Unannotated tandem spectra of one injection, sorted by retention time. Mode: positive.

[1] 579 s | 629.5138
612.505 → 3
611.505 → 11
374.272 → 7
373.262 → 18
357.265 → 3
356.258 → 28
355.254 → 100
338.242 → 4
337.247 → 18
327.252 → 2
324.192 → 4
320.232 → 4
319.238 → 3
311.281 → 2
310.252 → 5
309.245 → 29
259.162 → 2
257.232 → 5
245.140 → 9
241.146 → 2
229.143 → 3
227.131 → 5
225.152 → 2
215.162 → 3
213.147 → 5
201.146 → 7
199.132 → 6
185.115 → 2
171.098 → 4
161.111 → 6
159.096 → 4
147.095 → 6
145.076 → 12
133.076 → 5
125.073 → 2
109.072 → 3

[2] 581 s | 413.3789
411.230 → 13
396.376 → 15
395.394 → 22
395.358 → 21
372.366 → 19
371.362 → 100
357.300 → 20
342.279 → 20
288.271 → 27
283.236 → 11
246.210 → 16
241.166 → 22
233.210 → 16
218.180 → 15
191.118 → 25
189.108 → 20
185.113 → 22
179.158 → 21
177.148 → 11
173.111 → 37
163.126 → 25
159.095 → 22
137.111 → 29
135.095 → 23
123.088 → 16
123.054 → 24
121.075 → 18
119.061 → 23
111.090 → 17
109.074 → 20
109.034 → 37
107.054 → 11
97.035 → 46
96.060 → 22

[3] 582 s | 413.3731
413.372 → 100
408.033 → 2
371.364 → 5
339.310 → 3
328.291 → 3
327.276 → 2
287.257 → 1
269.211 → 2
255.198 → 2
246.218 → 4
218.183 → 2
217.178 → 1
197.111 → 2
191.174 → 2
177.142 → 2
177.101 → 2
163.125 → 2
150.111 → 1
149.110 → 2
139.125 → 2
138.113 → 2
137.114 → 3
133.079 → 2
131.058 → 2
127.120 → 2
123.092 → 3
123.052 → 2
119.067 → 2
117.043 → 2
110.041 → 2
109.037 → 23
98.879 → 2
98.039 → 2
97.035 → 6
85.070 → 2
81.035 → 1

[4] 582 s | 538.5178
536.633 → 3
536.522 → 3
535.414 → 4
522.517 → 10
521.509 → 13
520.616 → 4
520.503 → 44
507.496 → 3
503.493 → 7
502.488 → 6
499.376 → 4
494.242 → 3
436.417 → 4
423.511 → 3
349.194 → 4
335.171 → 4
309.122 → 5
308.143 → 4
282.270 → 13
278.269 → 7
270.261 → 5
268.249 → 4
265.255 → 19
264.253 → 100
256.250 → 7
252.260 → 4
243.194 → 3
236.226 → 5
203.013 → 4
183.104 → 5
161.124 → 5
136.096 → 3
135.090 → 5
122.069 → 4
109.071 → 4
95.052 → 4

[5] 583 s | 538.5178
538.521 → 9
536.609 → 1
536.489 → 2
536.447 → 3
535.250 → 2
523.521 → 3
522.513 → 7
521.514 → 20
520.508 → 70
503.504 → 4
502.494 → 9
490.503 → 2
445.393 → 2
374.264 → 1
371.082 → 2
292.292 → 1
288.279 → 2
283.264 → 2
282.267 → 11
271.266 → 2
270.270 → 2
266.261 → 3
265.259 → 14
264.255 → 100
256.250 → 1
253.264 → 3
252.252 → 12
236.220 → 3
209.061 → 2
188.085 → 1
177.108 → 2
163.134 → 1
123.089 → 2
97.072 → 2
83.028 → 1
82.034 → 1

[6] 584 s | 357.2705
357.269 → 100
285.707 → 4
269.181 → 3
264.191 → 3
263.187 → 3
261.171 → 5
254.185 → 2
249.168 → 2
243.196 → 6
229.182 → 2
221.146 → 2
215.165 → 6
203.162 → 3
201.143 → 3
195.118 → 2
187.129 → 4
181.105 → 4
175.129 → 4
173.113 → 3
163.127 → 6
163.088 → 3
161.109 → 7
159.093 → 2
149.112 → 5
147.095 → 14
135.094 → 3
131.060 → 2
121.078 → 4
119.061 → 5
115.028 → 3
109.074 → 5
105.043 → 5
101.027 → 2
95.056 → 6
93.041 → 3
81.040 → 2

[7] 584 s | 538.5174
538.514 → 3
536.615 → 2
536.483 → 3
523.524 → 2
522.516 → 8
521.508 → 22
520.507 → 71
520.254 → 1
504.505 → 1
503.497 → 2
502.494 → 11
490.492 → 2
283.271 → 2
282.269 → 14
270.269 → 1
266.265 → 2
265.259 → 18
264.255 → 100
256.259 → 1
253.255 → 2
252.255 → 11
237.227 → 2
236.222 → 4
95.055 → 2

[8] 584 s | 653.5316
653.531 → 100
651.501 → 4
650.548 → 1
650.505 → 1
499.371 → 1
355.256 → 2
353.259 → 2
338.311 → 1
309.244 → 1
309.121 → 1
308.255 → 1
275.144 → 1
147.094 → 1

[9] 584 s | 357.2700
357.268 → 100
355.266 → 4
355.234 → 4
355.180 → 5
275.186 → 3
263.201 → 6
261.170 → 18
249.169 → 6
248.163 → 4
243.199 → 10
239.162 → 4
228.164 → 3
215.162 → 12
209.059 → 5
197.061 → 3
195.120 → 4
189.143 → 5
187.127 → 4
181.105 → 4
175.127 → 4
172.103 → 3
163.129 → 8
161.108 → 6
159.095 → 8
153.075 → 3
149.110 → 14
147.091 → 6
145.080 → 6
137.077 → 3
135.093 → 6
133.078 → 8
119.059 → 5
107.059 → 8
105.041 → 4
95.055 → 5
81.039 → 5

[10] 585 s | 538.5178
538.517 → 4
536.608 → 3
536.487 → 5
535.494 → 2
523.515 → 2
522.521 → 4
521.514 → 26
520.505 → 65
520.423 → 1
502.497 → 7
499.367 → 4
482.428 → 1
351.255 → 2
351.163 → 2
313.271 → 2
311.287 → 2
307.146 → 2
305.141 → 2
283.268 → 5
282.268 → 13
282.230 → 1
281.122 → 3
268.280 → 2
268.247 → 2
265.260 → 15
264.255 → 100
256.248 → 3
255.105 → 2
253.255 → 3
252.256 → 8
251.114 → 4
198.097 → 2
193.066 → 2
177.070 → 2
163.051 → 2
137.070 → 3

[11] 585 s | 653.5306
653.532 → 100
651.589 → 1
651.553 → 1
651.500 → 4
651.431 → 1
651.336 → 1
650.534 → 1
587.527 → 1
561.475 → 1
367.208 → 1
353.257 → 2
326.263 → 1
309.250 → 1
308.249 → 1
275.149 → 1
245.139 → 1
199.159 → 1
193.078 → 1

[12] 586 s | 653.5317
653.531 → 100
651.573 → 1
651.496 → 5
651.349 → 1
650.475 → 1
637.517 → 1
586.518 → 1
561.501 → 1
354.266 → 1
353.260 → 1
352.330 → 1
275.151 → 1
181.068 → 1
115.010 → 1

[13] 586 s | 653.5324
653.530 → 100
651.580 → 2
651.496 → 8
651.440 → 1
651.346 → 1
651.297 → 1
650.551 → 1
650.487 → 1
638.502 → 1
637.520 → 1
619.480 → 1
593.495 → 1
590.528 → 1
561.486 → 1
451.257 → 1
409.220 → 1
393.225 → 1
369.166 → 1
354.256 → 1
353.258 → 2
345.232 → 1
338.313 → 1
325.251 → 1
323.255 → 1
308.251 → 1
275.146 → 1
251.069 → 1
115.010 → 2
106.022 → 1

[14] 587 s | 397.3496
397.352 → 100
395.338 → 1
395.206 → 3
395.161 → 2
395.109 → 1
382.327 → 6
323.135 → 1
307.141 → 1
293.089 → 1
275.119 → 1
265.092 → 1
250.157 → 1
237.096 → 1
237.063 → 1
227.132 → 1
214.121 → 1
212.115 → 1
209.059 → 1
200.114 → 2
199.103 → 3
198.091 → 1
197.065 → 1
195.077 → 2
188.108 → 7
187.104 → 29
186.096 → 7
185.085 → 2
181.066 → 1
172.078 → 3
171.075 → 1
158.074 → 1
149.075 → 1
133.079 → 1
123.014 → 2
122.004 → 1
105.016 → 1

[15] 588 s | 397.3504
397.350 → 100
395.354 → 1
395.199 → 4
395.116 → 1
383.330 → 1
382.327 → 3
337.158 → 1
325.126 → 1
311.140 → 1
297.116 → 1
284.206 → 1
284.135 → 1
267.100 → 1
265.095 → 1
249.099 → 1
240.084 → 1
239.075 → 1
227.135 → 1
213.119 → 2
209.069 → 1
207.078 → 1
201.120 → 1
200.110 → 3
199.104 → 2
189.148 → 1
188.105 → 3
187.103 → 24
186.094 → 3
174.096 → 1
173.086 → 1
159.071 → 1
137.113 → 1
123.053 → 1
96.018 → 1
83.053 → 2
78.943 → 1

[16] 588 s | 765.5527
765.549 → 100
763.594 → 23
762.633 → 3
762.580 → 6
762.508 → 3
761.606 → 3
761.525 → 4
758.346 → 2
702.521 → 3
701.511 → 9
677.095 → 3
640.495 → 5
639.503 → 8
629.441 → 4
609.360 → 2
482.352 → 2
481.360 → 3
477.283 → 4
466.367 → 2
465.373 → 6
437.321 → 3
435.759 → 2
435.245 → 2
416.896 → 2
329.143 → 3
269.100 → 2
235.129 → 2
165.046 → 2
87.014 → 2

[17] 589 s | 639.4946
639.498 → 77
637.948 → 4
637.514 → 31
637.411 → 7
637.360 → 7
637.319 → 6
636.555 → 10
636.506 → 9
636.431 → 4
452.223 → 5
382.336 → 7
367.161 → 5
358.272 → 16
357.272 → 100
356.265 → 6
355.251 → 6
351.019 → 4
349.155 → 5
339.315 → 13
338.307 → 35
336.291 → 5
329.141 → 8
302.201 → 4
268.283 → 6
254.186 → 7
223.074 → 5
201.144 → 10
167.042 → 4
162.116 → 6
161.111 → 6
150.117 → 5
147.092 → 9
137.034 → 4
135.095 → 9
133.073 → 6
129.078 → 7

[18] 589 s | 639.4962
639.498 → 100
637.511 → 26
637.436 → 10
637.329 → 5
637.284 → 5
636.533 → 17
636.442 → 7
580.518 → 4
571.515 → 5
525.292 → 6
431.309 → 4
382.334 → 7
367.159 → 4
359.281 → 5
358.275 → 22
357.272 → 46
356.289 → 5
339.309 → 12
338.307 → 52
337.253 → 5
336.296 → 7
329.144 → 5
313.151 → 5
308.173 → 4
294.234 → 8
283.257 → 5
268.286 → 11
237.210 → 5
183.092 → 6
175.114 → 4
173.115 → 4
161.110 → 4
157.075 → 4
145.077 → 6
139.051 → 7
115.048 → 5

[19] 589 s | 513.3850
513.389 → 100
511.446 → 7
511.365 → 6
511.313 → 9
511.234 → 16
495.479 → 6
493.440 → 6
423.204 → 7
411.322 → 7
364.183 → 7
360.305 → 5
349.154 → 6
340.190 → 6
317.280 → 5
317.239 → 6
307.147 → 5
295.108 → 6
268.111 → 7
255.106 → 7
237.094 → 16
229.072 → 6
220.122 → 6
208.085 → 11
183.082 → 7
181.062 → 14
177.065 → 5
169.175 → 7
162.089 → 8
161.030 → 6
153.104 → 6
149.109 → 9
147.016 → 16
123.014 → 11
110.980 → 6
97.072 → 5
97.035 → 7

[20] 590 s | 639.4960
639.498 → 100
637.515 → 19
637.375 → 2
637.313 → 4
637.241 → 3
636.527 → 9
636.510 → 8
636.441 → 3
605.469 → 2
601.531 → 2
512.289 → 2
381.198 → 2
364.337 → 2
358.269 → 4
357.271 → 17
356.288 → 2
355.248 → 2
339.309 → 3
338.309 → 18
336.288 → 6
311.280 → 2
309.192 → 2
295.244 → 3
294.232 → 3
283.247 → 2
267.074 → 2
201.148 → 3
181.062 → 2
172.080 → 2
147.095 → 3
145.078 → 2
137.032 → 2
129.077 → 3
123.015 → 4
121.074 → 2
119.061 → 3

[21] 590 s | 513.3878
513.389 → 100
511.281 → 16
511.238 → 22
472.964 → 7
450.145 → 5
439.188 → 7
411.316 → 13
385.177 → 5
351.199 → 5
321.120 → 5
319.176 → 6
312.157 → 5
311.147 → 5
298.137 → 7
295.166 → 6
283.066 → 6
277.090 → 8
270.258 → 5
266.138 → 6
261.202 → 8
259.122 → 6
257.255 → 6
256.257 → 7
231.080 → 5
223.086 → 9
217.106 → 5
209.096 → 5
202.071 → 6
193.068 → 5
191.044 → 6
181.062 → 6
170.075 → 5
147.017 → 47
133.001 → 6
123.094 → 5
81.039 → 5

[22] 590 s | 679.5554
679.547 → 100
677.518 → 56
677.340 → 6
676.621 → 4
676.552 → 13
676.457 → 9
675.588 → 5
662.566 → 5
551.321 → 6
513.390 → 9
468.294 → 4
427.344 → 4
418.147 → 4
409.252 → 4
390.272 → 5
383.158 → 4
379.269 → 7
351.210 → 5
339.241 → 4
281.178 → 4
277.118 → 5
261.133 → 5
244.129 → 5
237.094 → 4
224.127 → 4
223.079 → 7
205.105 → 5
197.092 → 4
191.154 → 4
190.039 → 4
179.084 → 9
173.114 → 6
165.064 → 4
122.067 → 4
97.072 → 7
81.001 → 4

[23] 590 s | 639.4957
639.499 → 100
637.528 → 10
637.435 → 2
637.378 → 1
637.294 → 2
636.529 → 4
618.536 → 1
513.387 → 1
476.503 → 1
451.224 → 1
429.362 → 1
393.184 → 1
383.337 → 1
382.340 → 1
359.243 → 1
357.270 → 4
339.310 → 2
338.306 → 9
338.269 → 1
337.265 → 2
336.293 → 2
319.235 → 1
313.244 → 1
303.203 → 1
296.145 → 1
268.285 → 3
265.201 → 1
265.094 → 1
209.058 → 1
188.214 → 1
150.042 → 1
147.061 → 1
137.034 → 1

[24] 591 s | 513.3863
513.386 → 100
511.375 → 6
511.321 → 4
511.252 → 18
510.364 → 3
377.193 → 5
366.150 → 4
339.157 → 5
337.308 → 3
337.158 → 4
311.174 → 4
309.123 → 5
308.145 → 4
283.249 → 4
270.227 → 5
253.087 → 3
251.070 → 5
237.092 → 3
233.084 → 3
229.196 → 4
219.049 → 4
212.844 → 4
205.067 → 8
203.119 → 4
197.060 → 8
195.078 → 4
181.063 → 10
166.073 → 4
165.032 → 6
162.035 → 3
147.016 → 56
132.999 → 3
123.088 → 4
109.076 → 3
81.037 → 4
81.000 → 3

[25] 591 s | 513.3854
513.388 → 100
511.546 → 2
511.454 → 3
511.333 → 4
511.293 → 3
511.245 → 8
510.304 → 2
507.815 → 2
451.369 → 2
423.159 → 2
411.315 → 3
385.118 → 2
384.166 → 2
373.187 → 2
367.127 → 2
334.199 → 2
326.134 → 2
325.146 → 3
318.163 → 2
307.139 → 2
295.133 → 3
283.251 → 2
269.236 → 2
269.118 → 2
267.111 → 3
243.216 → 2
237.094 → 2
226.060 → 2
211.077 → 5
209.054 → 3
169.022 → 2
153.034 → 5
147.015 → 23
123.015 → 6
95.055 → 3
81.037 → 2

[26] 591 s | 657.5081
657.507 → 100
655.522 → 81
655.441 → 14
655.368 → 15
655.299 → 8
655.157 → 6
655.028 → 7
654.618 → 23
654.517 → 78
653.496 → 6
639.579 → 6
638.605 → 8
637.576 → 6
637.517 → 6
550.484 → 12
467.821 → 6
413.291 → 13
401.257 → 27
379.146 → 7
377.275 → 11
371.314 → 6
355.251 → 10
338.307 → 18
330.241 → 8
326.124 → 7
283.248 → 7
282.084 → 8
280.250 → 6
223.106 → 7
209.064 → 6
188.090 → 9
185.041 → 7
162.121 → 6
145.038 → 7
107.056 → 6
97.071 → 6

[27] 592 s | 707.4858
705.568 → 11
705.515 → 13
705.439 → 4
704.815 → 5
704.567 → 9
704.468 → 6
693.346 → 3
692.562 → 3
641.505 → 8
640.503 → 50
639.496 → 100
543.380 → 3
423.191 → 3
359.253 → 3
355.065 → 3
348.308 → 3
337.276 → 3
331.247 → 3
305.187 → 3
276.135 → 4
255.195 → 4
253.182 → 5
237.147 → 3
237.098 → 5
215.168 → 3
201.111 → 3
197.063 → 4
191.048 → 4
171.087 → 3
157.083 → 4
123.015 → 4
115.046 → 3

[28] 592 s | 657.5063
657.509 → 100
655.614 → 7
655.523 → 54
655.412 → 9
655.307 → 4
654.607 → 7
654.521 → 54
653.510 → 8
600.491 → 5
587.528 → 4
517.453 → 5
513.402 → 4
447.281 → 4
437.204 → 4
416.310 → 8
401.260 → 25
397.354 → 4
382.331 → 6
379.302 → 4
377.265 → 6
375.243 → 5
372.317 → 4
358.232 → 5
355.277 → 5
345.229 → 5
338.303 → 6
297.116 → 5
282.263 → 4
273.170 → 4
251.106 → 5
235.117 → 4
215.166 → 4
195.082 → 9
137.029 → 7
135.096 → 5
86.071 → 4

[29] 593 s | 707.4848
705.828 → 5
705.544 → 16
705.460 → 7
705.411 → 8
704.545 → 9
704.422 → 4
704.204 → 4
694.605 → 6
681.238 → 4
641.505 → 14
640.500 → 67
639.497 → 100
611.857 → 5
607.409 → 4
478.312 → 4
454.287 → 5
427.230 → 6
421.171 → 4
419.261 → 7
409.229 → 4
363.896 → 4
363.167 → 5
363.101 → 4
355.130 → 4
337.267 → 5
269.095 → 4
255.193 → 5
247.117 → 4
205.047 → 5
124.060 → 14
117.071 → 5

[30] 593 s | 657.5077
657.509 → 100
655.607 → 14
655.526 → 49
655.357 → 10
655.309 → 10
654.514 → 33
600.496 → 6
543.428 → 5
540.453 → 5
514.391 → 5
513.395 → 6
429.205 → 6
416.306 → 11
413.299 → 5
402.256 → 21
401.260 → 65
380.324 → 9
375.225 → 5
370.165 → 6
363.287 → 5
359.226 → 7
352.321 → 10
341.273 → 6
338.317 → 6
283.252 → 8
283.097 → 5
282.234 → 5
265.125 → 5
262.130 → 5
195.110 → 6
191.010 → 5
189.076 → 5
165.072 → 6
153.067 → 8
113.033 → 5
84.998 → 5

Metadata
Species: Homo sapiens
Mass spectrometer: maXis
Sample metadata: material: feces on swab; treatment: storage in 100% ethanol
Data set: 20200205 FecalKit LCMS Evaluation
Accession: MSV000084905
